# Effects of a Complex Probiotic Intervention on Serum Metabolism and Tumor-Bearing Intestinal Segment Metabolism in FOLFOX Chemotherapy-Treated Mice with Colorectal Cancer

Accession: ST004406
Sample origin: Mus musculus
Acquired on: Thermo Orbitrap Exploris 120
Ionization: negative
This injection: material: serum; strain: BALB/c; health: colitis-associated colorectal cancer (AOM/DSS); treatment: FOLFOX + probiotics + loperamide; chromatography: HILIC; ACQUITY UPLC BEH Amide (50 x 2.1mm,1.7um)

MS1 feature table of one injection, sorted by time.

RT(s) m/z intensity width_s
58 227.053 4.0e5 11
58 345.118 2.7e5 5
58 183.015 2.6e5 20
58 179.996 1.3e5 20
59 206.048 2.5e5 11
59 147.066 1.9e5 13
59 262.092 1.3e5 5
59 1003.658 1.2e5 7
59 922.616 1.0e5 7
59 369.104 8.0e4 4
59 202.071 1.0e6 6
59 363.217 7.7e5 16
59 149.027 2.8e5 12
59 265.066 2.4e5 5
59 341.109 2.1e5 5
59 243.027 1.7e5 25
59 179.055 1.2e5 13
59 302.042 1.1e5 7
59 320.134 9.1e4 3
60 267.107 1.2e6 12
60 137.986 5.7e5 22
60 125.024 5.5e5 10
60 286.068 2.9e5 9
60 117.050 1.6e5 7
60 445.206 1.4e5 7
60 238.048 1.4e5 5
60 226.047 1.4e5 11
60 963.635 1.0e5 9
60 162.055 1.0e5 7
60 309.081 9.9e4 8
60 601.409 9.8e4 7
60 181.011 7.5e4 7
60 141.014 6.9e4 9
61 109.040 1.7e5 27
61 119.059 1.7e5 12
61 308.116 1.5e5 10
61 106.041 1.4e5 19
61 257.100 1.3e5 6
61 380.173 1.2e5 13
61 331.190 1.1e5 9
61 71.050 1.1e5 10
61 902.645 1.0e5 9
61 328.033 1.0e5 5
61 242.021 9.7e4 8
61 112.040 8.7e4 3
61 130.014 8.1e4 13
61 174.992 7.2e4 8
61 295.102 1.1e6 11
61 235.973 2.9e5 14
61 478.292 2.5e5 13
61 242.056 1.1e5 13
61 593.369 9.9e4 8
61 882.551 8.9e4 6
61 383.093 8.8e4 7
61 843.657 7.5e4 7
61 890.589 7.1e4 7
62 364.220 2.0e5 16
62 145.050 1.7e5 11
62 308.097 1.7e5 13
62 202.032 1.4e5 7
62 289.043 1.2e5 9
62 191.082 1.0e5 4
62 232.924 9.4e4 6
62 198.113 9.3e4 10
62 143.107 9.0e4 5
62 763.591 8.0e4 9
62 777.455 6.8e4 3
62 831.593 6.8e4 3
63 156.990 1.1e6 13
63 146.965 1.1e6 11
63 199.058 5.1e5 9
63 117.061 1.6e5 9
63 926.609 1.5e5 8
63 223.019 1.2e5 8
63 898.583 1.1e5 6
63 153.016 9.8e4 9
63 76.970 9.2e4 7
63 934.599 8.2e4 6
63 205.035 7.8e4 4
63 149.944 7.5e4 8
63 137.035 6.1e5 5
63 201.025 3.5e5 16
63 313.237 2.8e5 10
63 310.113 2.6e5 9
63 162.939 1.8e5 11
63 337.235 1.7e5 9
63 168.033 1.7e5 5
63 143.991 1.6e5 9
63 242.069 1.3e5 5
63 275.044 9.6e4 6
63 112.999 9.6e4 6
63 459.294 6.9e4 5
63 250.967 6.2e4 3
64 217.002 1.5e6 13
64 253.071 3.2e5 6
64 205.159 3.0e5 26
64 555.315 1.2e5 4
64 894.625 1.1e5 9
64 541.261 1.0e5 7
64 158.988 9.8e4 9
64 116.035 9.4e4 6
64 461.310 7.5e4 3
64 441.248 6.5e4 3
65 124.991 2.0e6 3
65 863.625 7.6e5 6
65 871.687 7.2e5 12
65 159.029 5.2e5 11
65 480.308 3.0e5 15
65 869.671 3.0e5 13
65 539.248 2.8e5 5
65 405.284 2.8e5 5
65 327.092 2.6e5 5
65 229.143 2.3e5 15
65 212.040 2.3e5 13
65 163.060 2.2e5 5
65 527.320 1.6e5 3
65 431.300 1.6e5 5
65 239.076 1.4e5 9
65 429.284 1.2e5 8
65 789.611 1.2e5 10
65 165.055 1.1e5 9
65 331.053 1.0e5 14
65 191.001 9.9e4 10
65 251.058 8.6e4 4
65 479.296 7.5e4 5
65 865.640 9.3e5 7
65 299.097 5.9e5 4
65 867.656 5.7e5 6
65 377.268 5.0e5 5
65 511.253 3.0e5 5
65 835.593 2.9e5 5
65 891.660 2.1e5 6
65 873.701 1.6e5 9
65 433.315 1.5e5 13
65 143.071 1.3e5 12
65 265.074 7.2e4 5
66 325.064 9.2e5 3
66 111.019 8.7e5 3
66 361.124 8.0e5 3
66 331.077 7.6e5 3
66 177.022 3.0e5 13
66 341.038 2.3e5 3
66 135.066 2.2e5 3
66 476.277 2.2e5 11
66 448.135 1.8e5 3
66 138.019 1.7e5 27
66 223.081 1.2e5 5
66 175.014 1.1e5 3
66 114.019 9.5e4 13
66 256.057 8.4e4 5
66 905.526 6.5e4 8
67 303.082 1.4e6 3
67 236.092 1.3e6 7
67 424.196 7.5e5 7
67 487.130 6.5e5 3
67 301.020 4.6e5 3
67 116.972 3.4e5 4
67 370.230 3.0e5 14
67 316.993 2.5e5 3
67 290.142 1.6e5 21
67 480.160 1.5e5 3
67 144.030 1.3e5 15
67 118.969 1.1e5 3
67 262.024 1.1e5 3
67 137.917 1.0e5 3
67 134.047 1.0e5 7
67 605.269 9.4e5 3
67 228.008 5.1e5 13
67 367.044 3.4e5 3
67 452.277 3.3e5 8
67 121.943 2.8e5 5
67 607.284 2.0e5 3
67 209.948 1.8e5 6
67 244.058 1.7e5 4
67 356.074 1.5e5 9
67 152.883 1.5e5 3
67 871.629 1.4e5 7
67 192.958 1.4e5 4
67 205.028 1.2e5 10
67 748.524 9.5e4 11
67 152.035 9.1e4 3
68 226.011 1.5e6 13
68 119.946 9.2e5 5
68 369.059 8.2e5 5
68 200.056 7.1e5 5
68 577.300 4.7e5 14
68 123.902 3.7e5 11
68 413.245 3.6e5 12
68 135.920 3.5e5 4
68 183.006 3.3e5 13
68 110.024 2.5e5 5
68 898.541 1.9e5 7
68 878.516 1.8e5 5
68 768.528 1.7e5 7
68 215.020 1.6e5 21
68 168.857 1.6e5 4
68 166.860 1.5e5 3
68 140.035 1.3e5 3
68 432.222 1.3e5 9
68 182.834 1.2e5 3
68 171.888 1.2e5 3
68 118.992 1.2e5 25
68 257.042 9.3e4 3
68 258.054 9.3e4 3
68 359.185 9.0e4 6
68 882.546 9.0e4 3
68 186.113 7.6e4 4
68 920.492 7.3e4 4
69 794.540 1.6e6 11
69 369.227 1.5e6 13
69 868.558 7.6e5 6
69 811.550 6.0e5 10
69 199.037 5.6e5 11
69 397.177 5.2e5 13
69 846.563 4.6e5 11
69 395.098 3.3e5 20
69 254.068 2.7e5 20
69 899.548 2.1e5 3
69 866.462 2.0e5 3
69 125.900 1.8e5 11
69 201.034 1.8e5 12
69 894.493 1.8e5 5
69 868.468 1.8e5 4
69 407.200 1.7e5 13
69 898.488 1.6e5 4
69 739.533 1.5e5 6
69 552.308 1.5e5 10
69 150.886 1.5e5 3
69 914.460 1.3e5 3
69 161.008 1.1e5 6
69 261.054 1.1e5 11
69 169.833 9.4e4 4
69 394.102 8.8e4 7
69 88.059 8.6e4 3
69 110.898 1.8e6 11
69 840.528 1.4e6 11
69 844.558 9.1e5 7
69 816.529 8.2e5 10
69 405.203 5.2e5 12
69 96.922 4.9e5 17
69 867.610 4.4e5 9
69 136.891 4.3e5 13
69 307.083 3.2e5 5
69 347.083 2.7e5 5
69 297.073 2.4e5 28
69 222.025 2.3e5 10
69 146.866 2.3e5 9
69 144.869 2.2e5 10
69 850.486 2.0e5 5
69 401.099 1.9e5 3
69 427.260 1.9e5 4
69 896.487 1.2e5 3
69 917.534 1.2e5 3
69 160.024 1.2e5 17
69 214.995 1.1e5 6
69 345.154 1.1e5 4
69 508.339 1.1e5 7
69 403.188 1.1e5 3
69 866.543 9.0e4 3
69 916.525 7.8e4 3
70 165.837 3.0e5 17
70 253.018 2.5e5 5
70 112.895 2.4e5 13
70 414.248 9.9e4 3
71 97.965 1.7e5 8
71 1026.015 1.3e5 11
72 821.000 1.5e5 6
72 357.980 1.1e5 3
73 875.335 2.4e5 28
73 640.996 2.1e5 29
73 354.984 2.0e5 3
73 301.981 2.0e5 17
73 642.993 1.9e5 18
73 551.326 1.5e5 20
73 303.979 1.1e5 4
73 1054.337 1.1e5 5
73 245.077 1.3e6 5
73 308.072 1.1e6 5
73 208.985 9.6e5 13
73 195.975 8.0e5 30
73 70.946 6.3e5 30
73 839.334 5.1e5 29
73 835.340 4.2e5 29
73 696.661 3.9e5 29
73 927.007 3.3e5 7
73 802.668 2.9e5 29
73 943.344 2.8e5 9
73 498.989 2.8e5 24
73 800.671 2.6e5 12
73 926.341 2.6e5 22
73 946.255 2.5e5 29
73 803.999 2.1e5 28
73 329.481 2.1e5 19
73 462.987 2.0e5 27
73 200.032 2.0e5 13
73 782.337 1.9e5 28
73 657.998 1.9e5 9
73 947.747 1.9e5 5
73 135.894 1.8e5 12
73 328.483 1.8e5 29
73 355.983 1.8e5 21
73 623.994 1.6e5 20
73 407.987 1.3e5 3
73 954.014 1.3e5 5
73 185.003 1.0e5 10
73 305.008 9.9e4 5
74 311.221 1.6e6 12
74 142.972 9.5e5 30
74 836.673 6.6e5 25
74 1051.346 5.6e5 29
74 142.998 5.5e5 13
74 695.330 5.0e5 27
74 72.943 4.5e5 30
74 840.663 3.8e5 10
74 693.333 3.6e5 26
74 197.972 3.5e5 30
74 229.011 3.5e5 9
74 371.075 3.4e5 5
74 872.007 3.4e5 12
74 802.002 3.2e5 9
74 1018.673 3.0e5 29
74 212.032 2.3e5 11
74 551.992 2.3e5 16
74 497.657 2.2e5 15
74 834.675 2.2e5 18
74 198.953 1.9e5 9
74 157.061 1.9e5 12
74 876.001 1.9e5 27
74 942.677 1.8e5 29
74 515.990 1.8e5 28
74 604.995 1.7e5 13
74 199.001 1.7e5 13
74 211.000 1.6e5 12
74 217.029 1.6e5 24
74 125.990 1.6e5 16
74 154.036 1.5e5 35
74 979.011 1.5e5 14
74 517.322 1.5e5 29
74 587.993 1.4e5 7
74 924.345 1.4e5 15
74 606.326 1.4e5 25
74 515.325 1.4e5 21
74 196.001 1.3e5 8
74 606.991 1.3e5 6
74 261.019 1.3e5 3
74 223.996 1.3e5 9
74 182.003 1.2e5 12
74 302.065 1.1e5 3
74 489.489 9.8e4 5
75 140.975 9.8e5 30
75 148.028 6.4e5 6
75 1052.678 5.9e5 29
75 695.996 4.9e5 21
75 210.982 3.2e5 13
75 144.969 3.1e5 30
75 241.011 3.1e5 15
75 642.327 2.7e5 6
75 303.011 2.7e5 8
75 150.025 2.6e5 5
75 944.675 2.4e5 29
75 803.333 2.4e5 29
75 208.934 2.1e5 9
75 641.662 2.1e5 25
75 500.321 2.0e5 12
75 552.658 1.9e5 18
75 286.924 1.9e5 5
75 1020.006 1.9e5 27
75 890.507 1.9e5 23
75 217.011 1.9e5 4
75 659.329 1.8e5 27
75 553.323 1.8e5 13
75 981.008 1.7e5 29
75 640.330 1.7e5 29
75 692.001 1.6e5 8
75 356.981 1.6e5 17
75 246.980 1.6e5 48
75 162.842 1.5e5 13
75 892.004 1.5e5 4
75 516.656 1.5e5 19
75 1034.009 1.3e5 17
75 106.922 1.2e5 17
75 675.665 1.2e5 5
75 870.008 1.2e5 5
75 243.008 1.1e5 10
75 136.028 7.5e5 6
75 1050.681 6.4e5 29
75 193.978 5.5e5 30
75 202.108 5.5e5 6
75 694.664 5.3e5 29
75 980.676 4.9e5 29
75 259.021 3.6e5 11
75 231.027 3.6e5 13
75 92.025 3.2e5 5
75 784.334 3.0e5 29
75 871.341 2.5e5 25
75 692.668 2.5e5 28
75 1017.007 2.2e5 9
75 499.654 2.2e5 29
75 800.005 2.0e5 27
75 330.480 2.0e5 28
